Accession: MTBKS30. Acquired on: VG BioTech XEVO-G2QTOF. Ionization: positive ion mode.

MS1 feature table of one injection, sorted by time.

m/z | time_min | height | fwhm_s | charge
787.441 | 11.59 | 2.2e2 | 6 | -
811.520 | 11.59 | 2.0e2 | 9 | -
719.370 | 11.60 | 2.7e2 | 4 | -
171.144 | 11.60 | 2.7e2 | 17 | -
679.464 | 11.60 | 2.5e2 | 13 | -
242.281 | 11.60 | 2.1e2 | 8 | -
679.351 | 11.60 | 2.1e2 | 5 | -
569.488 | 11.60 | 1.8e2 | 4 | -
480.415 | 11.60 | 1.8e2 | 11 | -
459.308 | 11.60 | 1.2e2 | 10 | -
457.822 | 11.60 | 1.1e2 | 9 | -
568.475 | 11.62 | 4.2e2 | 4 | -
490.795 | 11.62 | 2.0e2 | 7 | -
365.153 | 11.62 | 1.8e2 | 9 | -
464.435 | 11.62 | 1.4e2 | 5 | -
499.335 | 11.62 | 1.2e2 | 6 | -
198.144 | 11.63 | 2.2e2 | 9 | -
700.543 | 11.63 | 1.8e2 | 8 | -
458.323 | 11.63 | 1.5e2 | 3 | -
469.273 | 11.63 | 1.2e2 | 4 | -
480.428 | 11.65 | 3.7e2 | 8 | 1
124.084 | 11.65 | 3.6e2 | 10 | -
429.233 | 11.65 | 2.7e2 | 9 | -
534.314 | 11.65 | 1.5e2 | 6 | -
524.430 | 11.65 | 1.2e2 | 6 | -
338.338 | 11.66 | 2.1e2 | 6 | -
468.780 | 11.66 | 1.7e2 | 10 | -
200.127 | 11.66 | 1.4e2 | 11 | -
363.162 | 11.67 | 2.3e2 | 11 | -
140.108 | 11.67 | 1.6e2 | 3 | -
191.956 | 11.67 | 1.5e2 | 7 | -
142.099 | 11.67 | 1.4e2 | 6 | -
339.340 | 11.67 | 1.2e2 | 11 | -
143.124 | 11.68 | 2.4e2 | 13 | -
136.020 | 11.68 | 2.3e2 | 12 | -
399.187 | 11.68 | 1.8e2 | 8 | -
568.481 | 11.68 | 1.7e2 | 6 | -
337.211 | 11.68 | 1.5e2 | 14 | -
210.151 | 11.68 | 1.2e2 | 9 | -
565.150 | 11.71 | 3.4e2 | 5 | -
527.234 | 11.71 | 1.8e2 | 4 | -
187.126 | 11.71 | 1.8e2 | 17 | -
347.179 | 11.71 | 1.7e2 | 18 | -
369.189 | 11.71 | 1.2e2 | 5 | -
349.170 | 11.72 | 3.2e2 | 4 | -
369.202 | 11.72 | 2.3e2 | 7 | -
429.245 | 11.72 | 2.3e2 | 9 | -
381.169 | 11.72 | 2.0e2 | 20 | -
189.958 | 11.72 | 1.6e2 | 6 | -
430.237 | 11.72 | 1.2e2 | 13 | -
441.297 | 11.72 | 1.2e2 | 6 | -
349.183 | 11.73 | 3.7e2 | 6 | -
353.203 | 11.73 | 2.8e2 | 14 | -
135.078 | 11.73 | 2.3e2 | 7 | -
413.174 | 11.73 | 2.0e2 | 5 | -
233.078 | 11.74 | 3.0e2 | 17 | -
353.208 | 11.74 | 2.9e2 | 9 | -
236.138 | 11.74 | 1.9e2 | 11 | -
368.193 | 11.74 | 1.4e2 | 6 | -
171.148 | 11.75 | 3.6e2 | 22 | -
365.176 | 11.75 | 3.5e2 | 4 | -
425.153 | 11.75 | 2.4e2 | 8 | -
284.332 | 11.75 | 2.0e2 | 14 | -
441.258 | 11.75 | 1.8e2 | 6 | -
633.424 | 11.76 | 3.7e2 | 4 | -
677.455 | 11.76 | 2.7e2 | 6 | -
122.922 | 11.76 | 2.3e2 | 7 | -
363.154 | 11.76 | 2.1e2 | 26 | -
367.172 | 11.76 | 1.7e2 | 6 | -
189.961 | 11.76 | 1.6e2 | 6 | -
251.179 | 11.76 | 1.4e2 | 7 | -
142.095 | 11.76 | 1.2e2 | 9 | -
501.361 | 11.77 | 2.9e2 | 3 | -
149.022 | 11.77 | 2.2e2 | 7 | -
279.091 | 11.77 | 2.0e2 | 16 | -
233.072 | 11.77 | 1.5e2 | 5 | -
633.447 | 11.77 | 1.5e2 | 2 | -
232.810 | 11.77 | 1.2e2 | 7 | -
355.415 | 11.77 | 1.2e2 | 3 | -
391.286 | 11.78 | 2.4e2 | 2 | -
198.150 | 11.78 | 2.4e2 | 7 | -
233.082 | 11.78 | 2.1e2 | 5 | -
246.119 | 11.78 | 1.5e2 | 12 | -
129.065 | 11.78 | 1.2e2 | 9 | -
112.086 | 11.79 | 3.8e2 | 9 | -
231.096 | 11.79 | 3.3e2 | 5 | -
207.157 | 11.79 | 2.3e2 | 17 | -
247.115 | 11.79 | 1.7e2 | 11 | -
429.234 | 11.80 | 2.5e2 | 4 | -
143.128 | 11.80 | 1.6e2 | 6 | -
189.052 | 11.80 | 1.2e2 | 9 | -
182.194 | 11.81 | 1.5e2 | 6 | -
135.082 | 11.81 | 1.5e2 | 6 | -
490.289 | 11.81 | 1.2e2 | 7 | -
178.950 | 11.81 | 1.2e2 | 13 | -
254.153 | 11.85 | 4.1e2 | 29 | -
200.127 | 11.85 | 1.3e2 | 7 | -
351.194 | 11.86 | 3.8e2 | 18 | -
613.478 | 11.86 | 2.4e2 | 7 | -
788.444 | 11.86 | 2.3e2 | 4 | -
399.196 | 11.86 | 1.6e2 | 6 | -
526.230 | 11.86 | 1.6e2 | 6 | -
383.180 | 11.86 | 1.5e2 | 8 | -
854.569 | 11.86 | 1.3e2 | 5 | -
788.483 | 11.86 | 1.3e2 | 6 | -
769.385 | 11.86 | 1.3e2 | 5 | -
638.412 | 11.87 | 2.1e2 | 8 | -
114.091 | 11.87 | 1.3e2 | 9 | -
837.535 | 11.87 | 1.2e2 | 7 | -
266.150 | 11.88 | 1.4e2 | 4 | -
747.413 | 11.90 | 2.2e2 | 3 | -
1014.656 | 11.90 | 2.1e2 | 7 | -
242.279 | 11.90 | 1.9e2 | 12 | -
171.156 | 11.90 | 1.4e2 | 6 | -
505.304 | 11.91 | 3.1e2 | 8 | -
228.196 | 11.91 | 1.9e2 | 5 | -
413.169 | 11.91 | 1.3e2 | 4 | -
354.420 | 11.91 | 1.2e2 | 4 | -
349.170 | 11.92 | 3.8e2 | 11 | -
548.837 | 11.92 | 3.0e2 | 11 | 2
970.664 | 11.92 | 2.9e2 | 6 | -
515.867 | 11.92 | 1.8e2 | 7 | -
198.146 | 11.92 | 1.7e2 | 5 | -
391.281 | 11.92 | 1.6e2 | 7 | -
102.090 | 11.92 | 1.6e2 | 11 | -
494.344 | 11.93 | 2.1e2 | 10 | -
143.123 | 11.93 | 1.9e2 | 8 | -
538.369 | 11.93 | 1.7e2 | 5 | -
354.397 | 11.93 | 1.4e2 | 9 | -
70.065 | 11.93 | 1.2e2 | 19 | -
273.108 | 11.93 | 1.1e2 | 8 | -
1013.685 | 11.94 | 3.6e2 | 7 | -
482.296 | 11.94 | 2.7e2 | 6 | -
527.319 | 11.94 | 2.3e2 | 8 | -
765.522 | 11.94 | 2.1e2 | 9 | -
369.203 | 11.94 | 1.7e2 | 9 | -
158.154 | 11.94 | 1.5e2 | 11 | -
565.137 | 11.94 | 1.4e2 | 9 | -
140.104 | 11.94 | 1.2e2 | 5 | -
349.180 | 11.98 | 3.8e2 | 8 | -
347.179 | 11.98 | 2.4e2 | 10 | -
351.181 | 11.98 | 2.0e2 | 6 | -
86.079 | 11.98 | 1.3e2 | 19 | -
234.963 | 11.99 | 3.6e2 | 8 | -
548.335 | 11.99 | 3.5e2 | 12 | -
493.841 | 11.99 | 2.5e2 | 8 | -
515.849 | 11.99 | 2.1e2 | 8 | -
705.460 | 11.99 | 1.9e2 | 8 | -
146.975 | 11.99 | 1.9e2 | 7 | -
1013.651 | 11.99 | 1.7e2 | 9 | -
570.348 | 11.99 | 1.6e2 | 8 | -
187.125 | 11.99 | 1.4e2 | 12 | -
838.567 | 12.00 | 3.6e2 | 9 | -
335.192 | 12.00 | 3.6e2 | 8 | -
231.097 | 12.00 | 3.0e2 | 13 | -
772.614 | 12.00 | 2.7e2 | 6 | -
707.493 | 12.00 | 1.9e2 | 5 | -
684.560 | 12.00 | 1.9e2 | 3 | -
321.134 | 12.00 | 1.4e2 | 12 | -
485.320 | 12.00 | 1.3e2 | 5 | -
525.247 | 12.00 | 1.1e2 | 11 | -
365.162 | 12.01 | 3.7e2 | 16 | -
839.585 | 12.01 | 2.3e2 | 4 | -
182.189 | 12.01 | 2.2e2 | 10 | -
596.511 | 12.01 | 2.2e2 | 5 | -
882.579 | 12.01 | 2.0e2 | 14 | -
728.598 | 12.01 | 1.9e2 | 6 | 1
505.317 | 12.01 | 1.6e2 | 5 | -
246.110 | 12.01 | 1.4e2 | 4 | -
235.181 | 12.02 | 2.5e2 | 10 | -
363.160 | 12.02 | 2.5e2 | 5 | -
353.207 | 12.02 | 2.4e2 | 2 | -
927.630 | 12.02 | 1.6e2 | 4 | -
200.128 | 12.02 | 1.5e2 | 7 | -
184.988 | 12.02 | 1.2e2 | 5 | -
640.532 | 12.03 | 3.8e2 | 2 | -
882.605 | 12.03 | 3.7e2 | 4 | 1
618.450 | 12.03 | 2.9e2 | 9 | -
794.533 | 12.03 | 2.4e2 | 11 | -
121.063 | 12.03 | 2.1e2 | 13 | -
383.179 | 12.03 | 1.8e2 | 11 | -
772.597 | 12.03 | 1.7e2 | 5 | -
552.486 | 12.03 | 1.3e2 | 4 | -
526.816 | 12.04 | 3.0e2 | 5 | -
231.102 | 12.04 | 2.6e2 | 11 | -
275.131 | 12.04 | 2.0e2 | 12 | -
326.385 | 12.04 | 1.1e2 | 6 | -
881.579 | 12.05 | 3.6e2 | 8 | -
242.286 | 12.05 | 2.9e2 | 10 | -
399.183 | 12.05 | 2.1e2 | 6 | -
486.369 | 12.05 | 2.0e2 | 5 | -
355.412 | 12.05 | 1.5e2 | 6 | -
751.513 | 12.05 | 1.5e2 | 5 | -
198.150 | 12.05 | 1.3e2 | 4 | -
663.460 | 12.05 | 1.2e2 | 12 | -
202.178 | 12.06 | 2.7e2 | 17 | -
149.022 | 12.06 | 1.4e2 | 8 | -
409.186 | 12.06 | 1.3e2 | 8 | -
275.118 | 12.06 | 1.3e2 | 10 | -
530.378 | 12.06 | 1.2e2 | 6 | -
